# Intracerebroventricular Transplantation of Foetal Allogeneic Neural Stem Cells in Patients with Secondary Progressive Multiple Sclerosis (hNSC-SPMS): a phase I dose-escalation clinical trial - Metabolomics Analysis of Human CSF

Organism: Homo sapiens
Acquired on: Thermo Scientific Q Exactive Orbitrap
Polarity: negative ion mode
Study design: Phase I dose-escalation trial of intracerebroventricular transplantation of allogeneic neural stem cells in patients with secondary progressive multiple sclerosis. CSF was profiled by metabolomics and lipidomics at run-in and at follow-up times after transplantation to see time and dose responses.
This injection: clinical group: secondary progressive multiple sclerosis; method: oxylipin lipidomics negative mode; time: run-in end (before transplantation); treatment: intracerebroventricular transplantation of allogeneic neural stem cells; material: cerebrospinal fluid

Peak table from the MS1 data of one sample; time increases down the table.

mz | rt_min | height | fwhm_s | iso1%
169.9067 | 0.07 | 2.3e4 | 11 | -
178.9932 | 0.09 | 2.4e4 | 6 | -
110.0599 | 0.10 | 2.2e4 | 5 | -
595.1220 | 0.12 | 2.1e4 | 8 | -
181.9178 | 0.13 | 2.3e4 | 4 | -
346.0564 | 0.14 | 2.1e4 | 20 | -
261.1359 | 0.15 | 2.6e4 | 18 | -
252.1356 | 0.16 | 2.3e4 | 16 | -
139.9071 | 0.16 | 2.1e4 | 2 | -
172.0973 | 0.19 | 2.2e4 | 4 | -
132.0445 | 0.19 | 2.2e4 | 12 | -
205.0980 | 0.19 | 2.3e4 | 11 | -
269.9951 | 0.19 | 2.0e4 | 4 | -
114.0742 | 0.20 | 2.3e4 | 15 | -
357.9245 | 0.20 | 2.3e4 | 7 | -
175.0870 | 0.21 | 2.2e4 | 16 | -
658.1593 | 0.21 | 2.1e4 | 11 | -
303.9383 | 0.21 | 2.1e4 | 2 | -
179.9541 | 0.23 | 2.2e4 | 6 | -
238.1198 | 0.23 | 2.5e4 | 10 | -
180.1136 | 0.23 | 2.2e4 | 6 | -
275.1517 | 0.23 | 2.1e4 | 7 | -
199.1084 | 0.25 | 2.1e4 | 12 | -
217.9517 | 0.25 | 2.1e4 | 7 | -
226.0240 | 0.25 | 2.3e4 | 20 | -
228.9602 | 0.25 | 2.3e4 | 4 | -
521.0827 | 0.25 | 2.1e4 | 7 | -
167.0194 | 0.25 | 2.1e4 | 17 | -
207.1248 | 0.26 | 2.4e4 | 4 | -
279.9709 | 0.28 | 2.5e4 | 7 | -
194.9050 | 0.29 | 2.2e4 | 5 | -
249.1358 | 0.30 | 2.7e4 | 21 | -
223.1087 | 0.30 | 2.7e4 | 13 | -
156.0769 | 0.30 | 2.1e4 | 4 | -
357.9245 | 0.31 | 2.2e4 | 6 | -
223.1198 | 0.32 | 2.5e4 | 12 | -
375.8440 | 0.32 | 2.4e4 | 10 | -
225.0076 | 0.32 | 2.4e4 | 12 | -
225.0015 | 0.32 | 2.3e4 | 17 | -
283.2646 | 0.32 | 2.2e4 | 19 | -
303.9383 | 0.32 | 2.2e4 | 6 | -
107.0602 | 0.32 | 2.1e4 | 3 | -
208.9532 | 0.33 | 2.3e4 | 8 | -
164.9563 | 0.33 | 2.2e4 | 12 | -
447.0644 | 0.34 | 2.2e4 | 12 | -
267.0726 | 0.34 | 2.2e4 | 11 | -
232.9758 | 0.35 | 2.3e4 | 13 | -
215.1287 | 0.35 | 2.3e4 | 11 | -
290.9406 | 0.36 | 2.1e4 | 15 | -
213.0884 | 0.36 | 2.4e4 | 11 | -
199.0723 | 0.36 | 2.3e4 | 2 | -
121.0589 | 0.36 | 2.1e4 | 7 | -
149.0541 | 0.37 | 3.0e4 | 10 | -
227.0937 | 0.37 | 2.2e4 | 10 | -
132.0193 | 0.38 | 2.1e4 | 4 | -
217.0729 | 0.38 | 3.9e4 | 11 | -
204.0776 | 0.38 | 3.8e4 | 30 | -
129.0448 | 0.38 | 2.6e4 | 13 | -
170.0564 | 0.38 | 2.5e4 | 9 | -
147.0304 | 0.38 | 2.4e4 | 10 | -
249.0996 | 0.38 | 2.3e4 | 9 | -
122.0348 | 0.39 | 3.0e5 | 16 | -
118.0399 | 0.39 | 1.1e5 | 23 | -
113.0344 | 0.39 | 8.3e4 | 26 | -
205.0727 | 0.39 | 6.5e4 | 11 | -
173.0462 | 0.39 | 6.3e4 | 16 | -
149.0347 | 0.39 | 5.4e4 | 16 | -
120.0192 | 0.39 | 4.6e4 | 15 | -
135.0190 | 0.39 | 3.7e4 | 12 | -
194.0566 | 0.39 | 3.2e4 | 9 | -
163.0506 | 0.39 | 3.1e4 | 19 | -
181.0725 | 0.39 | 2.7e4 | 7 | -
241.0840 | 0.39 | 2.3e4 | 8 | -
226.0733 | 0.39 | 2.3e4 | 4 | -
184.0723 | 0.39 | 2.3e4 | 4 | -
242.0554 | 0.39 | 2.0e4 | 8 | -
134.0349 | 0.40 | 2.9e5 | 21 | -
137.0346 | 0.40 | 1.4e5 | 17 | -
107.0351 | 0.40 | 1.4e5 | 17 | -
111.0188 | 0.40 | 1.0e5 | 16 | -
178.0616 | 0.40 | 9.0e4 | 16 | -
146.0351 | 0.40 | 8.2e4 | 16 | -
126.0298 | 0.40 | 6.0e4 | 16 | -
172.0621 | 0.40 | 5.0e4 | 18 | -
158.0352 | 0.40 | 4.2e4 | 11 | -
183.0668 | 0.40 | 3.1e4 | 16 | -
167.0566 | 0.40 | 3.0e4 | 10 | -
181.0613 | 0.40 | 3.0e4 | 28 | -
200.0936 | 0.40 | 2.6e4 | 18 | -
240.0891 | 0.40 | 2.3e4 | 6 | -
217.9517 | 0.40 | 2.1e4 | 5 | -
209.0677 | 0.40 | 2.1e4 | 7 | -
136.0506 | 0.40 | 2.8e5 | 19 | -
163.0617 | 0.40 | 2.3e5 | 18 | -
145.0511 | 0.40 | 1.8e5 | 18 | -
110.0347 | 0.40 | 1.3e5 | 25 | -
152.0457 | 0.40 | 1.2e5 | 14 | -
166.0614 | 0.40 | 1.0e5 | 20 | -
202.0730 | 0.40 | 6.7e4 | 14 | -
186.0779 | 0.40 | 5.0e4 | 18 | -
199.0621 | 0.40 | 3.8e4 | 13 | -
137.0458 | 0.40 | 3.6e4 | 14 | -
196.0723 | 0.40 | 3.3e4 | 11 | -
188.0572 | 0.40 | 3.3e4 | 9 | -
153.0297 | 0.40 | 3.1e4 | 10 | -
162.0301 | 0.40 | 3.0e4 | 10 | -
157.0512 | 0.41 | 1.3e5 | 19 | -
133.0510 | 0.41 | 1.2e5 | 20 | -
160.0508 | 0.41 | 1.1e5 | 18 | -
164.0458 | 0.41 | 1.1e5 | 16 | -
119.0239 | 0.41 | 1.0e5 | 17 | -
201.0777 | 0.41 | 7.1e4 | 18 | -
141.0296 | 0.41 | 6.6e4 | 11 | -
216.0889 | 0.41 | 5.4e4 | 16 | -
207.0884 | 0.41 | 4.8e4 | 21 | -
190.0729 | 0.41 | 4.3e4 | 15 | -
203.0570 | 0.41 | 3.7e4 | 10 | -
232.0840 | 0.41 | 3.7e4 | 11 | -
220.0839 | 0.41 | 2.9e4 | 9 | -
169.0509 | 0.41 | 2.8e4 | 15 | -
186.0667 | 0.41 | 2.7e4 | 10 | -
244.0842 | 0.41 | 2.6e4 | 7 | -
223.0835 | 0.41 | 2.4e4 | 6 | -
210.0781 | 0.41 | 2.4e4 | 9 | -
135.0293 | 0.41 | 2.3e4 | 8 | -
255.1001 | 0.41 | 2.2e4 | 4 | -
131.0353 | 0.42 | 1.5e5 | 30 | -
175.0618 | 0.42 | 1.5e5 | 18 | -
189.0776 | 0.42 | 1.1e5 | 18 | -
187.0620 | 0.42 | 1.0e5 | 14 | -
193.0726 | 0.42 | 7.3e4 | 13 | -
123.0189 | 0.42 | 6.7e4 | 16 | -
138.0299 | 0.42 | 6.4e4 | 12 | -
150.0300 | 0.42 | 6.2e4 | 11 | -
191.0569 | 0.42 | 5.6e4 | 12 | -
182.0566 | 0.42 | 3.3e4 | 11 | -
246.0998 | 0.42 | 3.1e4 | 11 | -
216.8534 | 0.42 | 3.0e4 | 16 | -
165.0186 | 0.42 | 2.9e4 | 12 | -
259.9991 | 0.42 | 2.7e4 | 13 | -
143.9380 | 0.42 | 2.6e4 | 22 | -
180.0409 | 0.42 | 2.5e4 | 5 | -
141.9116 | 0.42 | 2.4e4 | 6 | -
160.0617 | 0.42 | 2.3e4 | 10 | -
131.0431 | 0.42 | 2.3e4 | 2 | -
185.0464 | 0.42 | 2.2e4 | 5 | -
214.0732 | 0.42 | 4.4e4 | 16 | -
198.0781 | 0.42 | 4.2e4 | 16 | -
122.0237 | 0.42 | 2.9e4 | 31 | -
218.0681 | 0.42 | 2.6e4 | 8 | -
117.0447 | 0.42 | 2.5e4 | 17 | -
200.0574 | 0.42 | 2.5e4 | 10 | -
177.0411 | 0.42 | 2.4e4 | 4 | -
121.0508 | 0.43 | 1.6e5 | 21 | -
140.0455 | 0.43 | 1.1e5 | 16 | -
149.0459 | 0.43 | 1.0e5 | 16 | -
176.0459 | 0.43 | 5.5e4 | 11 | -
151.0616 | 0.43 | 4.2e4 | 21 | -
228.0890 | 0.43 | 3.9e4 | 14 | -
204.0887 | 0.43 | 3.7e4 | 14 | -
129.0295 | 0.43 | 3.2e4 | 12 | -
168.0406 | 0.43 | 2.9e4 | 10 | -
159.0304 | 0.43 | 2.8e4 | 6 | -
108.0555 | 0.43 | 2.6e4 | 15 | -
225.0890 | 0.43 | 2.2e4 | 8 | -
190.0617 | 0.44 | 5.5e4 | 15 | -
219.0885 | 0.44 | 5.0e4 | 21 | -
104.0421 | 0.44 | 4.5e4 | 16 | -
231.0886 | 0.44 | 3.4e4 | 24 | -
213.0778 | 0.44 | 3.1e4 | 16 | -
242.1047 | 0.44 | 2.7e4 | 10 | -
184.0621 | 0.44 | 2.7e4 | 11 | -
143.0353 | 0.44 | 2.2e4 | 8 | -
272.1157 | 0.44 | 2.1e4 | 4 | -
297.8275 | 0.44 | 2.1e4 | 8 | -
221.0679 | 0.44 | 2.1e4 | 4 | -
167.0456 | 0.44 | 3.2e4 | 12 | -
248.1154 | 0.44 | 2.0e4 | 6 | -
243.1603 | 0.44 | 2.0e4 | 3 | -
187.9283 | 0.45 | 3.0e4 | 12 | -
139.0615 | 0.45 | 2.2e4 | 5 | -
208.0725 | 0.46 | 3.1e4 | 11 | -
195.0883 | 0.47 | 2.5e4 | 12 | -
115.0290 | 0.47 | 2.2e4 | 10 | -
135.9454 | 0.47 | 2.2e4 | 4 | -
232.9887 | 0.47 | 2.1e4 | 3 | -
174.0772 | 0.48 | 2.9e4 | 24 | -
135.0666 | 0.48 | 2.9e4 | 24 | -
218.1044 | 0.48 | 2.7e4 | 18 | -
251.1151 | 0.48 | 2.6e4 | 24 | -
140.0343 | 0.48 | 2.4e4 | 10 | -
263.1154 | 0.48 | 2.7e4 | 10 | -
261.1358 | 0.48 | 2.3e4 | 6 | -
212.0937 | 0.48 | 2.2e4 | 3 | -
195.1134 | 0.48 | 2.2e4 | 4 | -
146.9225 | 0.49 | 9.0e4 | 7 | -
230.1046 | 0.49 | 3.4e4 | 29 | -
182.0817 | 0.49 | 2.5e4 | 7 | -
122.0712 | 0.49 | 2.4e4 | 18 | -
217.8605 | 0.49 | 2.3e4 | 9 | -
199.0722 | 0.49 | 2.3e4 | 6 | -
132.0656 | 0.50 | 2.4e4 | 4 | -
243.1250 | 0.50 | 2.4e4 | 6 | -
234.1248 | 0.50 | 2.3e4 | 7 | -
162.0778 | 0.50 | 2.2e4 | 9 | -
232.1202 | 0.50 | 2.5e4 | 20 | -
201.1129 | 0.50 | 2.4e4 | 10 | -
140.0819 | 0.50 | 2.2e4 | 5 | -
259.1203 | 0.51 | 3.0e4 | 27 | -
146.0814 | 0.51 | 2.8e4 | 6 | -
249.1358 | 0.51 | 2.5e4 | 4 | -
238.1198 | 0.52 | 2.1e4 | 4 | -
261.0470 | 0.53 | 4.7e4 | 3 | -
323.8847 | 0.53 | 3.1e4 | 2 | -
136.9314 | 0.53 | 2.9e4 | 2 | -
136.9391 | 0.54 | 1.3e5 | 4 | -
232.9979 | 0.54 | 1.3e5 | 4 | -
277.9039 | 0.54 | 9.0e4 | 4 | -
173.0118 | 0.54 | 5.4e4 | 3 | -
247.0312 | 0.54 | 5.1e4 | 3 | -
143.0191 | 0.54 | 4.6e4 | 3 | -
237.0993 | 0.54 | 2.9e4 | 16 | -
134.8936 | 0.54 | 2.8e4 | 14 | -
290.9344 | 0.54 | 2.1e5 | 3 | -
286.9576 | 0.54 | 1.5e5 | 3 | -
307.9074 | 0.54 | 1.5e5 | 4 | -
271.9809 | 0.54 | 1.4e5 | 3 | -
126.9876 | 0.54 | 1.0e5 | 4 | -
278.9079 | 0.54 | 1.0e5 | 3 | -
155.9780 | 0.54 | 9.8e4 | 4 | -
361.8921 | 0.54 | 6.9e4 | 3 | -
269.9596 | 0.54 | 6.9e4 | 3 | -
247.9113 | 0.54 | 6.7e4 | 4 | -
118.9651 | 0.54 | 6.6e4 | 4 | -
184.9028 | 0.54 | 6.5e4 | 3 | -
300.9730 | 0.54 | 6.3e4 | 3 | -
400.9382 | 0.54 | 6.0e4 | 2 | -
470.9045 | 0.54 | 5.9e4 | 3 | -
529.0913 | 0.54 | 5.9e4 | 3 | -
265.8775 | 0.54 | 5.7e4 | 3 | -
313.9222 | 0.54 | 5.3e4 | 3 | -
332.9631 | 0.54 | 5.2e4 | 3 | -
434.8675 | 0.54 | 5.1e4 | 3 | -
330.9487 | 0.54 | 4.6e4 | 3 | -
216.9950 | 0.54 | 4.3e4 | 3 | -
290.9413 | 0.54 | 4.3e4 | 4 | -
280.9051 | 0.54 | 4.3e4 | 2 | -
279.9122 | 0.54 | 4.1e4 | 3 | -
178.9483 | 0.54 | 3.6e4 | 3 | -
201.0251 | 0.54 | 3.5e4 | 3 | -
271.9576 | 0.54 | 3.2e4 | 2 | -
204.9660 | 0.54 | 3.1e4 | 19 | -
315.0064 | 0.54 | 3.0e4 | 2 | -
148.9488 | 0.55 | 3.3e5 | 4 | 13
284.9957 | 0.55 | 2.3e5 | 3 | 26
217.0202 | 0.55 | 2.0e5 | 4 | -
418.8908 | 0.55 | 1.2e5 | 3 | 34
208.9607 | 0.55 | 1.0e5 | 4 | -
516.8977 | 0.55 | 9.8e4 | 3 | 48
160.9819 | 0.55 | 8.6e4 | 5 | -
356.9243 | 0.55 | 7.4e4 | 4 | -
502.9180 | 0.55 | 6.8e4 | 2 | -
260.9420 | 0.55 | 6.6e4 | 3 | -
405.8645 | 0.55 | 6.3e4 | 3 | -
243.9800 | 0.55 | 6.1e4 | 3 | -
421.8884 | 0.55 | 5.8e4 | 3 | -
359.9460 | 0.55 | 5.1e4 | 2 | -
390.9171 | 0.55 | 5.0e4 | 2 | -
280.9127 | 0.55 | 4.0e4 | 3 | -
310.9862 | 0.55 | 4.0e4 | 2 | -
426.9194 | 0.55 | 3.7e4 | 1 | -
210.9498 | 0.55 | 3.6e4 | 3 | -
172.9935 | 0.55 | 3.0e4 | 3 | -
361.9433 | 0.55 | 2.9e4 | 2 | -
185.0301 | 0.55 | 2.7e4 | 3 | -
231.1251 | 0.55 | 2.7e4 | 5 | -
199.0096 | 0.55 | 2.4e4 | 2 | -
164.9342 | 0.55 | 1.9e5 | 4 | -
384.9606 | 0.55 | 1.4e5 | 3 | -
278.9251 | 0.55 | 8.1e4 | 3 | -
146.9695 | 0.55 | 7.1e4 | 4 | -
314.9701 | 0.55 | 6.6e4 | 3 | -
289.9495 | 0.55 | 6.6e4 | 3 | -
102.9874 | 0.55 | 6.5e4 | 4 | -
142.9826 | 0.55 | 6.5e4 | 3 | -
294.9466 | 0.55 | 6.4e4 | 3 | -
253.9644 | 0.55 | 5.8e4 | 3 | -
474.9229 | 0.55 | 5.5e4 | 2 | -
263.9176 | 0.55 | 5.0e4 | 3 | -
398.9760 | 0.55 | 4.7e4 | 2 | -
236.9327 | 0.55 | 4.4e4 | 2 | -
273.9111 | 0.55 | 4.3e4 | 3 | -
376.9104 | 0.55 | 4.1e4 | 2 | -
298.8844 | 0.55 | 4.1e4 | 3 | -
187.0093 | 0.55 | 3.9e4 | 2 | -
498.9411 | 0.55 | 3.8e4 | 2 | -
266.9250 | 0.55 | 3.0e4 | 2 | -
220.9239 | 0.55 | 2.8e4 | 2 | -
416.9106 | 0.55 | 2.8e4 | 2 | -
127.9829 | 0.55 | 2.7e4 | 2 | -
401.9503 | 0.55 | 2.6e4 | 3 | -
246.9615 | 0.56 | 2.9e5 | 3 | -
114.9874 | 0.56 | 2.2e5 | 5 | 14
322.9418 | 0.56 | 2.0e5 | 3 | 29
129.0033 | 0.56 | 2.0e5 | 4 | -
389.8870 | 0.56 | 1.8e5 | 3 | -
120.9536 | 0.56 | 1.3e5 | 4 | -
358.9449 | 0.56 | 1.2e5 | 3 | -
500.9205 | 0.56 | 1.1e5 | 3 | -
278.9154 | 0.56 | 1.0e5 | 3 | -
255.9802 | 0.56 | 9.6e4 | 3 | -
276.9543 | 0.56 | 8.7e4 | 3 | -
216.9690 | 0.56 | 8.4e4 | 3 | -
139.9830 | 0.56 | 8.4e4 | 4 | -
200.9888 | 0.56 | 7.8e4 | 3 | -
472.9252 | 0.56 | 7.7e4 | 2 | -
256.9642 | 0.56 | 7.4e4 | 3 | -
385.9619 | 0.56 | 6.3e4 | 3 | -
501.9217 | 0.56 | 6.1e4 | 2 | -
360.9417 | 0.56 | 5.3e4 | 2 | -
175.9680 | 0.56 | 4.8e4 | 3 | -
391.8838 | 0.56 | 4.7e4 | 3 | -
458.8708 | 0.56 | 4.6e4 | 3 | -
331.0014 | 0.56 | 4.6e4 | 3 | -
229.0203 | 0.56 | 4.3e4 | 3 | -
473.9261 | 0.56 | 4.2e4 | 1 | -
422.8870 | 0.56 | 4.2e4 | 2 | -
122.9509 | 0.56 | 4.0e4 | 3 | -
421.8370 | 0.56 | 3.8e4 | 3 | -
275.0628 | 0.56 | 3.4e4 | 3 | -
303.9380 | 0.56 | 3.1e4 | 3 | -
289.9228 | 0.56 | 3.1e4 | 3 | -
153.9988 | 0.56 | 2.9e4 | 3 | -
309.9048 | 0.56 | 2.8e4 | 2 | -
597.0109 | 0.56 | 2.8e4 | 4 | -
212.0048 | 0.56 | 2.7e4 | 3 | -
266.8855 | 0.56 | 2.6e4 | 3 | -
262.9304 | 0.57 | 3.2e5 | 3 | 27
203.0044 | 0.57 | 2.7e5 | 4 | 12
132.9801 | 0.57 | 2.7e5 | 4 | -
245.9647 | 0.57 | 2.5e5 | 3 | -
131.9834 | 0.57 | 2.4e5 | 4 | -
276.9141 | 0.57 | 1.8e5 | 4 | -
231.9162 | 0.57 | 1.1e5 | 3 | -
159.9811 | 0.57 | 1.0e5 | 5 | -
276.9073 | 0.57 | 9.5e4 | 3 | -
164.9437 | 0.57 | 9.0e4 | 4 | -
302.9299 | 0.57 | 8.3e4 | 4 | -
234.9351 | 0.57 | 7.0e4 | 3 | -
154.9828 | 0.57 | 6.6e4 | 3 | -
294.8800 | 0.57 | 6.2e4 | 3 | -
316.9856 | 0.57 | 6.1e4 | 3 | -
503.8677 | 0.57 | 5.8e4 | 2 | -
330.9756 | 0.57 | 5.5e4 | 3 | -
305.9273 | 0.57 | 5.2e4 | 3 | -
308.9060 | 0.57 | 4.8e4 | 3 | -
243.0360 | 0.57 | 4.5e4 | 3 | -
369.9603 | 0.57 | 4.5e4 | 2 | -
197.0050 | 0.57 | 3.9e4 | 3 | -
297.8785 | 0.57 | 3.9e4 | 3 | -
260.9510 | 0.57 | 3.8e4 | 3 | -
230.9089 | 0.57 | 3.7e4 | 3 | -
308.8864 | 0.57 | 3.6e4 | 3 | -
248.9191 | 0.57 | 3.5e4 | 3 | -
428.9301 | 0.57 | 3.2e4 | 2 | -
232.9232 | 0.57 | 9.9e4 | 4 | -
457.8745 | 0.57 | 8.1e4 | 3 | -
426.9322 | 0.57 | 7.3e4 | 3 | -
239.1148 | 0.57 | 6.7e4 | 3 | -
380.9269 | 0.57 | 5.1e4 | 3 | -
412.8768 | 0.57 | 4.9e4 | 3 | -
452.9477 | 0.57 | 4.1e4 | 2 | -
340.9467 | 0.58 | 2.2e5 | 2 | 32
343.8938 | 0.58 | 1.4e5 | 4 | -
232.9316 | 0.58 | 7.2e4 | 2 | -
222.1245 | 0.58 | 3.1e4 | 10 | -
544.9089 | 0.58 | 3.2e5 | 2 | 29
612.8962 | 0.58 | 3.0e5 | 2 | 34
411.8811 | 0.58 | 2.0e5 | 2 | -
292.9746 | 0.58 | 1.5e5 | 2 | -
270.9923 | 0.58 | 1.4e5 | 2 | -
216.9368 | 0.58 | 1.3e5 | 1 | -
306.9900 | 0.58 | 1.0e5 | 1 | -
285.0080 | 0.58 | 9.2e4 | 2 | -
478.9190 | 0.58 | 8.7e4 | 1 | -
479.8686 | 0.58 | 8.4e4 | 2 | -
428.9486 | 0.58 | 6.6e4 | 2 | -
192.9283 | 0.58 | 6.5e4 | 2 | -
352.9955 | 0.58 | 5.6e4 | 1 | -
365.8880 | 0.59 | 3.0e5 | 2 | -
680.8839 | 0.59 | 2.1e5 | 2 | -
258.9159 | 0.59 | 1.8e5 | 2 | -
297.9007 | 0.59 | 1.6e5 | 2 | -
433.8753 | 0.59 | 1.6e5 | 2 | -
406.9672 | 0.59 | 1.5e5 | 2 | -
224.9990 | 0.59 | 1.4e5 | 2 | -
186.9287 | 0.59 | 1.4e5 | 2 | -
254.9264 | 0.59 | 1.2e5 | 2 | -
145.0972 | 0.59 | 1.0e5 | 2 | -
322.9139 | 0.59 | 8.9e4 | 1 | -
